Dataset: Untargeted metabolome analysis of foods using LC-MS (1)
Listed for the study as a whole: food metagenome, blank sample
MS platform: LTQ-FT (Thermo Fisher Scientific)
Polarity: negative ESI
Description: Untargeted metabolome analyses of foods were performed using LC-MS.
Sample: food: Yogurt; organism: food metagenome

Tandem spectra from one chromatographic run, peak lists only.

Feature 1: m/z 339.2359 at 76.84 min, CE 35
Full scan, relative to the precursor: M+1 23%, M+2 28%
170.0074 <6>
183.0136 <38>
184.0775 <5>
196.8776 <5>
275.2961 <7>
293.0653 <4>
295.1147 <10>
303.0143 <4>
321.2433 <100>
323.3106 <28>

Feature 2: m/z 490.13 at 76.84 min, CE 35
394.2142 <3>
422.0540 <9>
443.3058 <4>
452.3436 <4>
454.3047 <100>
471.8863 <5>

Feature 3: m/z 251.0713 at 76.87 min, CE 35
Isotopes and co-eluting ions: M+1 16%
160.9381 <27>
167.0636 <23>
182.8219 <22>
207.0610 <100>
208.0632 <54>
209.1570 <55>
214.9316 <95>
222.2803 <40>
223.1867 <81>
233.0826 <45>

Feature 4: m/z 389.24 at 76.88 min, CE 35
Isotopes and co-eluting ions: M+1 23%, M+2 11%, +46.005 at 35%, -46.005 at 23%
213.1334 <7>
233.0771 <21>
247.2546 <18>
261.3022 <30>
275.2444 <36>
289.2953 <15>
345.1623 <13>
353.2413 <10>
371.1610 <100>
372.1736 <10>

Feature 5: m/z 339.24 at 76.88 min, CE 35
170.0151 <6>
182.9735 <49>
184.1602 <6>
197.0219 <7>
197.9835 <3>
293.1618 <3>
295.2026 <8>
311.2573 <6>
321.2542 <100>
323.3003 <17>

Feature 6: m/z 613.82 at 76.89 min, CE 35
369.8059 <37>
485.5284 <34>
500.0992 <51>
515.9702 <34>
539.8652 <33>
542.2227 <35>
567.3041 <82>
568.2213 <99>
595.1052 <100>
595.7540 <65>

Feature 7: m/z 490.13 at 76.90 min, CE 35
379.4048 <3>
452.3951 <5>
454.2497 <100>
455.4334 <4>
461.0113 <3>
472.1504 <10>
472.9129 <6>

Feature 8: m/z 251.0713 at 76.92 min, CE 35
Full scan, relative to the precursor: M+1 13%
161.0198 <10>
180.1029 <15>
183.0599 <32>
184.9391 <14>
191.1581 <13>
208.2546 <21>
214.9034 <45>
222.2315 <43>
223.1367 <78>
233.0871 <100>

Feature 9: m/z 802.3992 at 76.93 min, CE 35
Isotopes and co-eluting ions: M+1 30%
281.3332 <69>
441.0903 <15>
478.3989 <63>
479.0262 <16>
506.3726 <11>
604.5494 <72>
622.3411 <100>
741.6217 <11>
756.3297 <13>
783.7737 <18>

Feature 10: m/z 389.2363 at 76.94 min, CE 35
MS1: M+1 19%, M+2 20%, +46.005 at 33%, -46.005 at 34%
172.8758 <12>
191.0843 <15>
233.1358 <24>
261.2728 <35>
275.2957 <64>
289.1708 <26>
329.2325 <25>
343.1114 <15>
371.3008 <100>
373.2979 <15>

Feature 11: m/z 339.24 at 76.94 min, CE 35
183.0464 <27>
197.2402 <5>
197.9940 <4>
293.1152 <6>
303.2443 <7>
321.2662 <100>
322.0448 <4>
323.1885 <12>

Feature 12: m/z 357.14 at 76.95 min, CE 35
277.2205 <100>
313.2516 <5>
323.3444 <9>
339.2608 <70>
341.2585 <13>

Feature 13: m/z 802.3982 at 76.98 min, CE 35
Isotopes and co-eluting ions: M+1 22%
472.2128 <10>
478.4374 <75>
520.3763 <12>
562.7349 <7>
604.6406 <39>
622.4789 <100>
739.8276 <10>
766.0812 <12>
784.2758 <37>
787.9894 <10>

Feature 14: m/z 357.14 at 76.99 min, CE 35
277.2800 <100>
339.2185 <48>

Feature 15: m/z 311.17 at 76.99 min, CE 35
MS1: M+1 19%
183.0315 <100>
184.0043 <13>
197.0582 <9>
198.2238 <5>
220.8726 <5>
239.2386 <5>
247.3115 <10>
267.0424 <29>
267.9922 <8>
293.2559 <85>

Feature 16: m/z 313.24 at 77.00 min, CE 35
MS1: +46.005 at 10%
183.2166 <6>
185.0704 <6>
199.0224 <6>
201.2115 <7>
225.2603 <6>
251.2599 <9>
253.2178 <9>
265.1509 <6>
269.1555 <20>
295.2816 <100>

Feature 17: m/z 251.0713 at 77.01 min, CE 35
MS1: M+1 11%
191.0647 <12>
195.1208 <14>
206.1532 <25>
208.0957 <35>
209.2097 <100>
215.7589 <12>
223.1179 <28>
224.0207 <10>
225.0843 <15>
233.1323 <11>

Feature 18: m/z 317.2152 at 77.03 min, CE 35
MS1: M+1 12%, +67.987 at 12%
299.2522 <100>

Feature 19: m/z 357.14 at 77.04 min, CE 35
277.2285 <100>
339.2930 <46>

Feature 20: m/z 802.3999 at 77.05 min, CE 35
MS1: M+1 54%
263.1852 <14>
281.2976 <82>
471.0107 <36>
478.3836 <63>
520.1794 <16>
604.3968 <60>
622.5167 <100>
712.1827 <16>
755.5590 <20>
784.5446 <13>

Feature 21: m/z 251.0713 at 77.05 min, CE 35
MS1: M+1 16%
123.0316 <30>
162.8550 <13>
191.1437 <18>
193.9612 <16>
205.9006 <20>
208.0642 <82>
210.0649 <13>
217.0947 <100>
224.1318 <82>
234.0639 <19>

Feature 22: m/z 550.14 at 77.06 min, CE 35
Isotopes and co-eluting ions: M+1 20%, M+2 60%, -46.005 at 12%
201.9510 <25>
219.9753 <35>
454.2281 <100>
459.2657 <11>
502.1564 <18>
504.0204 <19>
512.3061 <13>
514.1075 <88>
531.6371 <17>
532.5511 <12>

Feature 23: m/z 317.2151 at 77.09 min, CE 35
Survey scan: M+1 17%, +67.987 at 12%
299.2253 <100>

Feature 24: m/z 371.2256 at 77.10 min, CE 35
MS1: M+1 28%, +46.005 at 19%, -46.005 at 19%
313.2602 <3>
325.1491 <4>
327.2228 <3>
335.1053 <10>
336.3097 <4>
353.3164 <100>
355.3082 <4>

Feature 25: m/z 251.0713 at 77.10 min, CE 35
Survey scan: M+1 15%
124.0115 <14>
207.2322 <31>
208.0799 <47>
209.2521 <100>
210.0809 <7>
214.9018 <27>
215.9405 <6>
233.2506 <27>
234.1107 <6>
235.1967 <15>

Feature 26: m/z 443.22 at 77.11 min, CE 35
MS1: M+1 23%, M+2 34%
353.4242 <48>
382.9924 <27>
389.4570 <44>
397.4839 <83>
399.2342 <55>
406.1651 <56>
407.2889 <100>
408.1435 <67>
424.5131 <29>
425.2290 <64>

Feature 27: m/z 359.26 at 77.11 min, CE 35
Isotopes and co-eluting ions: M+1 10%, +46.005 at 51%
277.2053 <17>
278.0942 <5>
279.1786 <8>
313.3217 <3>
314.9379 <4>
341.2393 <100>
343.3631 <11>

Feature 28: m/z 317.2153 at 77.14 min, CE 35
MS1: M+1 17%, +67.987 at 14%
299.2958 <100>

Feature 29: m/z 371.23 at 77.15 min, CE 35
287.1436 <5>
301.2549 <4>
327.0958 <7>
335.2925 <4>
353.2379 <100>

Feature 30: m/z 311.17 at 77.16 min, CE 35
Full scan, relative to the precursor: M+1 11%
183.0680 <100>
184.2118 <13>
197.0708 <9>
198.1747 <5>
211.1097 <10>
247.1414 <11>
248.0784 <5>
249.0885 <15>
267.2160 <21>
293.1821 <98>

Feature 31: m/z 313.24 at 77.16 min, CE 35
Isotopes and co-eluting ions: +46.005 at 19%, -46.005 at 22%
171.1408 <7>
183.1902 <6>
185.1592 <6>
201.0832 <28>
251.3170 <14>
253.2702 <11>
269.2500 <26>
285.7429 <6>
295.1761 <100>
297.3333 <6>

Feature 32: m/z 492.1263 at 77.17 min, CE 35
403.1685 <3>
434.0823 <5>
441.1668 <3>
448.0773 <7>
454.3137 <42>
455.2409 <22>
456.2328 <100>
457.1421 <12>

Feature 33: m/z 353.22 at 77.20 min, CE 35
211.0381 <4>
229.0433 <4>
241.2906 <3>
257.2921 <3>
259.2121 <6>
295.2089 <5>
334.6861 <5>
335.3708 <100>
337.3291 <27>

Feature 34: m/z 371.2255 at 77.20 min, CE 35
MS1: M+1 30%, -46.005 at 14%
271.0801 <4>
277.3401 <5>
297.3113 <4>
309.2022 <4>
313.3169 <3>
327.3763 <4>
335.3003 <7>
353.3542 <100>
355.3112 <7>

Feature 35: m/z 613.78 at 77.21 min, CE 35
330.2217 <24>
414.9596 <31>
426.2817 <32>
482.9963 <26>
545.2504 <42>
546.4185 <28>
561.4918 <60>
567.0275 <60>
594.1078 <27>
595.6127 <100>

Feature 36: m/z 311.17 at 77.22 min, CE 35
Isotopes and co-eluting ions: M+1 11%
170.0371 <8>
182.9529 <100>
184.0609 <25>
197.0812 <13>
225.0908 <9>
239.0911 <7>
249.2547 <15>
253.3153 <7>
267.2546 <27>
293.2833 <69>

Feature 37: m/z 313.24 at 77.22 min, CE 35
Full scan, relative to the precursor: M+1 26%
171.1505 <8>
185.0199 <7>
201.2050 <31>
251.2602 <16>
267.1067 <14>
269.2993 <24>
277.1997 <16>
277.8066 <8>
295.2573 <100>
296.2219 <7>

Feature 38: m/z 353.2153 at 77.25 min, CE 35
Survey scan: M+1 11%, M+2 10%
241.0096 <4>
259.2859 <16>
277.7166 <5>
293.0793 <3>
306.9689 <4>
309.2197 <4>
317.0360 <5>
335.3219 <100>
337.3090 <29>

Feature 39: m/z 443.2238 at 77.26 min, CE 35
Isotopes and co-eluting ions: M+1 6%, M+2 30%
351.3412 <26>
353.3516 <44>
358.9968 <31>
397.3053 <55>
400.1157 <25>
406.3958 <22>
407.3032 <81>
408.2839 <43>
424.3593 <24>
425.3207 <100>

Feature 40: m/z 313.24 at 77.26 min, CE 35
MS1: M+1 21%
171.1652 <9>
182.9335 <8>
185.1264 <26>
199.0345 <10>
201.1198 <28>
251.2431 <27>
253.3151 <12>
269.1234 <17>
277.2695 <20>
295.2810 <100>

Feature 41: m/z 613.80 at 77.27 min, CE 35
279.8969 <21>
352.7137 <21>
425.4056 <19>
499.9037 <23>
534.8754 <21>
567.0241 <100>
571.4487 <30>
577.2579 <19>
595.2918 <40>
599.6313 <22>

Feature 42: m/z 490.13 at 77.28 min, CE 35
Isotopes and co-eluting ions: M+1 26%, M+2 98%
418.3524 <4>
444.2974 <7>
452.3685 <7>
454.1977 <100>
471.7796 <9>

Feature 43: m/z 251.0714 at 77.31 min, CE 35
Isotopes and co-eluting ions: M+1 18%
183.1251 <16>
185.1646 <16>
195.1574 <37>
207.2152 <54>
207.9996 <80>
209.2186 <38>
214.9079 <76>
222.1401 <27>
223.1654 <42>
233.1324 <100>

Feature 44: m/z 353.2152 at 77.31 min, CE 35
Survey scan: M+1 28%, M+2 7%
242.9748 <6>
251.1853 <4>
259.2147 <20>
295.1581 <3>
309.2868 <16>
335.3241 <100>
337.1630 <41>

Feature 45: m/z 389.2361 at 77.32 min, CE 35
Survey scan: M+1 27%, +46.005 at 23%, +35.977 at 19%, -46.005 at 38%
205.0987 <11>
219.1666 <9>
233.2467 <11>
247.1161 <11>
259.1607 <9>
261.2527 <22>
289.3542 <27>
315.2360 <15>
353.2057 <12>
371.2249 <100>

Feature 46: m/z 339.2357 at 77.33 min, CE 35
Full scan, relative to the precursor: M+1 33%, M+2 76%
173.0415 <3>
183.0639 <46>
183.9675 <4>
275.1638 <21>
291.2474 <4>
295.1992 <11>
321.2491 <100>
321.8761 <6>
323.2886 <35>

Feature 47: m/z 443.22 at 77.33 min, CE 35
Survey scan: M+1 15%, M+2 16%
249.2223 <25>
353.3984 <53>
355.3913 <37>
387.2881 <42>
397.1047 <40>
406.2662 <48>
407.2172 <100>
408.0815 <35>
424.7467 <61>
425.4852 <81>

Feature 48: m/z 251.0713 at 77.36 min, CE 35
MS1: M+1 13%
123.1391 <17>
179.0617 <23>
194.1593 <20>
207.1206 <68>
208.1590 <87>
209.1368 <68>
214.9096 <79>
222.2117 <33>
223.2705 <97>
233.2245 <100>

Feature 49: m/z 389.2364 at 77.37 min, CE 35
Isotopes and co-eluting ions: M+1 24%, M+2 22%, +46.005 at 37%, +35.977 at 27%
233.2428 <15>
247.2241 <15>
261.2042 <47>
275.3271 <38>
289.2403 <34>
301.3589 <16>
303.3481 <17>
315.2484 <17>
345.2534 <15>
371.3185 <100>

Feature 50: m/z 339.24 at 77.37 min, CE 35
169.9374 <4>
183.0148 <25>
283.0960 <4>
295.3156 <9>
304.0415 <4>
311.2183 <4>
321.2927 <100>
323.2445 <12>

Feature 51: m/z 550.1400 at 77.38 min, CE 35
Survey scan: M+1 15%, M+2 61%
201.9891 <6>
219.9095 <48>
454.2627 <100>
488.1660 <6>
503.9691 <10>
505.4896 <7>
514.1130 <13>
531.5732 <14>
532.2791 <7>
535.1212 <10>

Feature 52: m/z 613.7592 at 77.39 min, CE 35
402.0197 <27>
481.2748 <39>
516.1473 <43>
523.5493 <37>
531.3770 <23>
547.2526 <19>
566.9559 <47>
567.7747 <100>
577.0316 <94>
596.6171 <61>

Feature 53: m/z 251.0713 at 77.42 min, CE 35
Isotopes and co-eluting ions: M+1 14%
165.0488 <19>
169.2140 <29>
195.0655 <33>
207.0906 <38>
208.1516 <44>
209.1166 <59>
214.8993 <80>
222.1241 <66>
223.2210 <43>
233.1772 <100>

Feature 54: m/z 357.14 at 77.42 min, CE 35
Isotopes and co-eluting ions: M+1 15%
277.3065 <100>
323.3957 <3>
339.3668 <32>
341.2911 <7>

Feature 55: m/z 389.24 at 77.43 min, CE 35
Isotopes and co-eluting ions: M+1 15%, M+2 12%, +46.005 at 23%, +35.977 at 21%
205.0941 <19>
247.2156 <20>
261.0566 <27>
275.1459 <65>
289.1730 <75>
329.0763 <16>
353.2036 <40>
370.7828 <21>
371.4067 <100>
372.2630 <37>

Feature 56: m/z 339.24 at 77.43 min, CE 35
183.1055 <23>
184.0342 <12>
197.1344 <3>
239.0258 <3>
275.3251 <5>
292.8037 <4>
295.1714 <10>
311.3661 <3>
321.2818 <100>
323.3670 <14>

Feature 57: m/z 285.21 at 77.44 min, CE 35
169.0937 <5>
223.2339 <20>
241.1406 <9>
249.1507 <3>
267.1579 <100>
267.9204 <4>
269.1638 <6>

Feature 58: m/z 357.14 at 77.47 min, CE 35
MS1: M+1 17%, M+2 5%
277.2344 <100>
338.4033 <5>
339.2921 <40>
341.3741 <4>

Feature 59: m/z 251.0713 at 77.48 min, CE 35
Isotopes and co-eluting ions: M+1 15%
98.0066 <15>
153.0688 <20>
155.1869 <20>
162.8287 <20>
207.0663 <50>
208.1151 <42>
215.1692 <56>
217.0217 <100>
234.2565 <18>
236.9145 <37>

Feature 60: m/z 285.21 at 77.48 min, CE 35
223.2828 <31>
225.2452 <5>
267.1539 <100>
268.1184 <8>
269.1873 <6>

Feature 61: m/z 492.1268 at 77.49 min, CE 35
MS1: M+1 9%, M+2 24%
362.3782 <4>
387.7854 <4>
445.4940 <16>
449.3444 <3>
454.1731 <53>
455.1233 <17>
456.2321 <100>
457.4026 <3>
474.2757 <4>

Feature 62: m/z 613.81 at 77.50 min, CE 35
269.9345 <18>
386.1644 <18>
408.1769 <26>
468.2927 <34>
541.4874 <19>
567.2195 <73>
577.1570 <52>
577.9999 <54>
595.3145 <100>
596.4141 <82>

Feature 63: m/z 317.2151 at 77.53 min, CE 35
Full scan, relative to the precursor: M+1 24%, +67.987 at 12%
299.2292 <100>
301.2597 <4>

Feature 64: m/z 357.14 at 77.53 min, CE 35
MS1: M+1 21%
277.2258 <100>
313.3705 <3>
323.2807 <5>
339.2664 <56>
341.2953 <11>

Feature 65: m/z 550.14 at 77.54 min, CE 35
201.9410 <12>
219.8966 <88>
384.4475 <9>
454.1623 <100>
463.6696 <11>
506.2483 <9>
512.1998 <35>
514.1195 <61>
531.5811 <12>
532.4458 <20>

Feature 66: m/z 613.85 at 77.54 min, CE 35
313.2658 <24>
404.7667 <28>
532.0970 <20>
555.3633 <19>
567.3816 <100>
569.5491 <34>
572.0289 <30>
575.2575 <52>
595.4622 <34>
596.3231 <46>

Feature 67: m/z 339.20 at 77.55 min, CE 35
183.0695 <37>
183.9582 <6>
223.0499 <3>
239.1927 <5>
294.7516 <3>
303.2089 <6>
321.2363 <100>
321.9358 <5>
323.3157 <26>

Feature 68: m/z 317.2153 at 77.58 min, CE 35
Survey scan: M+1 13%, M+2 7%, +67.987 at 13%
299.2438 <100>

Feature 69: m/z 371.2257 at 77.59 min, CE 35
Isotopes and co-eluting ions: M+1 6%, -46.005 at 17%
301.2914 <3>
325.2636 <4>
327.3056 <6>
335.3289 <4>
353.3602 <100>
355.1938 <7>

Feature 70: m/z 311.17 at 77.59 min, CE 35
182.9778 <100>
184.1482 <18>
184.9779 <13>
197.0511 <10>
212.1685 <8>
239.2811 <9>
247.2692 <7>
253.0176 <7>
267.3054 <38>
293.2646 <87>

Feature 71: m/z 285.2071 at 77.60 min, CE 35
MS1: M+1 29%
223.1917 <32>
239.1835 <4>
241.1003 <6>
249.1930 <3>
267.1438 <100>
268.1667 <5>
269.1689 <6>

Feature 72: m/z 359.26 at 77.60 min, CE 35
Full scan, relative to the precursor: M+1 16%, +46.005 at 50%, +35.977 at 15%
277.2160 <5>
279.1307 <6>
315.2625 <5>
341.3540 <100>
343.1920 <16>

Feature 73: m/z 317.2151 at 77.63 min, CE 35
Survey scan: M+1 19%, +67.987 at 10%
299.2426 <100>

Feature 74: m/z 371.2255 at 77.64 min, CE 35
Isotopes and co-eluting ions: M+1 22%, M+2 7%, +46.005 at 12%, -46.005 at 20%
259.3003 <4>
335.2930 <7>
353.2390 <100>

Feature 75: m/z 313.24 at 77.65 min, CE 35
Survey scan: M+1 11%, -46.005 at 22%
185.2162 <25>
215.1393 <21>
233.1580 <29>
249.2722 <9>
251.2017 <7>
253.1031 <6>
255.0951 <8>
269.3376 <19>
293.2200 <11>
295.2264 <100>

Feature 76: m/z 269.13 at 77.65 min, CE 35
169.1210 <3>
195.0516 <8>
197.2284 <8>
200.9300 <6>
205.2207 <3>
207.2225 <35>
211.0480 <6>
242.2548 <3>
250.3044 <6>
251.1941 <100>

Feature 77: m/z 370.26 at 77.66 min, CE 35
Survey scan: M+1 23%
156.9284 <44>
290.2700 <58>
298.9820 <41>
326.2399 <52>
327.0933 <43>
332.9386 <67>
334.3416 <97>
352.1315 <96>
353.2226 <100>
354.3411 <57>

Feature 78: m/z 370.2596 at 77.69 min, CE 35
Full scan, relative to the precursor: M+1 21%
179.9944 <8>
206.9961 <26>
273.2482 <8>
281.7744 <11>
289.9499 <12>
326.3837 <9>
327.1101 <19>
342.2982 <9>
352.2946 <100>
353.1264 <34>

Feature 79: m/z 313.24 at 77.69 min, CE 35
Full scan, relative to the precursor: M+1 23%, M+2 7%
185.1256 <22>
215.2265 <24>
233.0710 <26>
249.2516 <12>
251.1903 <17>
267.1814 <8>
277.2871 <28>
293.3032 <10>
294.7106 <14>
295.3644 <100>

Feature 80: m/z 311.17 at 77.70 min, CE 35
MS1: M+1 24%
127.0590 <7>
183.0538 <100>
184.0454 <18>
197.1474 <15>
249.0979 <8>
252.8974 <17>
267.2378 <55>
275.0123 <7>
293.2609 <92>
295.2393 <8>

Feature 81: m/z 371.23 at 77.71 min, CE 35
299.1812 <4>
311.3586 <6>
325.1071 <5>
335.1270 <5>
353.3427 <100>

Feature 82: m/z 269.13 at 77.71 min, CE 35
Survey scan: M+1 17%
98.9258 <9>
129.0046 <7>
155.0275 <6>
174.9305 <5>
207.1929 <18>
223.1905 <8>
225.1745 <35>
241.0171 <13>
251.1130 <100>
252.9792 <8>

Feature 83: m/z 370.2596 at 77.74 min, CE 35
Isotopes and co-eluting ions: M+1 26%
234.0175 <30>
239.0021 <40>
308.7331 <86>
312.1509 <29>
323.8029 <90>
334.0977 <56>
335.2919 <85>
342.3580 <26>
348.8374 <62>
352.4148 <100>

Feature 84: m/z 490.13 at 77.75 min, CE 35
444.2480 <3>
445.4984 <4>
452.1917 <4>
454.1555 <100>
471.4435 <6>
472.2422 <4>

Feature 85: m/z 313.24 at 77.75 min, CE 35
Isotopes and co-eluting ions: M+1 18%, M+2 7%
183.0734 <12>
185.1515 <28>
215.1202 <14>
232.9484 <27>
253.1441 <7>
267.2280 <5>
269.2390 <11>
277.2689 <19>
295.1911 <100>
297.0773 <5>

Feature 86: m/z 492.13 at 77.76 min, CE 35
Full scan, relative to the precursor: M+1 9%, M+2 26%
445.9447 <4>
446.7948 <6>
448.4102 <3>
454.3010 <43>
455.2350 <25>
456.1991 <100>
475.2443 <3>

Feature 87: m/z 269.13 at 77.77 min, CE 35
178.9869 <5>
190.9694 <8>
205.1321 <4>
207.2399 <25>
225.1789 <30>
227.0135 <12>
240.9961 <5>
251.1835 <100>
251.8330 <5>
253.1174 <7>

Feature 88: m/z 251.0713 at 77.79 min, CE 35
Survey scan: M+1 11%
113.0116 <11>
138.0592 <11>
188.9472 <18>
195.0318 <25>
207.2287 <80>
208.1346 <32>
209.2523 <78>
214.8802 <39>
222.1790 <59>
223.0594 <100>

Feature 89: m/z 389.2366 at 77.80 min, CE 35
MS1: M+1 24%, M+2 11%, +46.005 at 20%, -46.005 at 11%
233.0495 <28>
247.1996 <13>
261.2403 <35>
275.2114 <37>
287.2908 <20>
289.3091 <37>
303.1830 <17>
345.0840 <21>
371.3142 <100>
372.3544 <13>

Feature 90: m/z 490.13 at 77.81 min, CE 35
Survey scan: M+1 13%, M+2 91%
418.3271 <4>
444.4234 <5>
454.1963 <100>
455.4925 <4>
472.3500 <4>

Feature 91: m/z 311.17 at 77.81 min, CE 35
169.9005 <5>
182.9868 <100>
184.0513 <21>
197.1487 <15>
198.1507 <11>
239.1566 <5>
249.1816 <11>
251.1269 <8>
267.2957 <36>
293.2737 <89>

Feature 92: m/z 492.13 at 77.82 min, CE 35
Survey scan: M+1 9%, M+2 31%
255.2065 <12>
350.0687 <5>
446.0709 <14>
454.2138 <36>
455.1940 <12>
456.2497 <100>
457.2096 <15>
473.6729 <9>
474.3683 <4>

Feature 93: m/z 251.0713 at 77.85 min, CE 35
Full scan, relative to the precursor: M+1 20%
179.0903 <20>
193.1907 <13>
204.9669 <13>
207.0620 <100>
207.9962 <32>
209.2122 <68>
214.9721 <55>
222.0952 <16>
223.2384 <84>
233.0992 <59>

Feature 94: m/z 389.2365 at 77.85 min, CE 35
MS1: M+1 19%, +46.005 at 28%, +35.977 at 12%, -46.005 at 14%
173.0446 <14>
219.1483 <28>
233.0385 <24>
247.1407 <23>
261.2213 <28>
275.2159 <19>
289.2116 <32>
329.0582 <14>
353.2826 <21>
371.2178 <100>

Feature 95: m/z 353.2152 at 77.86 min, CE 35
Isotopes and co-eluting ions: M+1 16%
257.1396 <5>
259.3083 <21>
285.0749 <4>
307.0966 <3>
309.2703 <3>
325.1114 <3>
335.2945 <100>
337.1434 <26>

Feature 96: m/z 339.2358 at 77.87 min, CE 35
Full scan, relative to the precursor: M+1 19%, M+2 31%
169.1693 <4>
182.9038 <22>
184.0323 <4>
197.1069 <6>
275.2015 <5>
294.9705 <5>
321.2266 <100>
323.2910 <12>

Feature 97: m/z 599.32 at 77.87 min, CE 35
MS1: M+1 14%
241.1327 <40>
419.3462 <87>
437.4186 <27>
479.2759 <20>
509.3939 <8>
527.4545 <13>
545.4577 <14>
552.8845 <22>
554.8789 <14>
581.3256 <100>

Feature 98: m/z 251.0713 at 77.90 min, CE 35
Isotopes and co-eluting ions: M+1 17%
179.0786 <20>
191.1152 <19>
207.1237 <56>
208.2219 <30>
209.2596 <35>
214.8621 <100>
221.1458 <25>
222.0353 <28>
223.1747 <61>
233.0734 <86>

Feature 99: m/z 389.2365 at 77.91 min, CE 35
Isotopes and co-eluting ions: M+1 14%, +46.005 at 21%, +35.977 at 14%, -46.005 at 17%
191.0448 <14>
233.1142 <19>
261.2262 <25>
275.3409 <34>
289.2964 <27>
301.3534 <15>
303.3523 <17>
315.3521 <19>
353.3087 <16>
371.3667 <100>

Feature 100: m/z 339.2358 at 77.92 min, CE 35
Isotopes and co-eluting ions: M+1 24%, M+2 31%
182.9821 <28>
184.0028 <5>
196.9795 <4>
295.2576 <9>
321.2480 <100>
322.1656 <4>
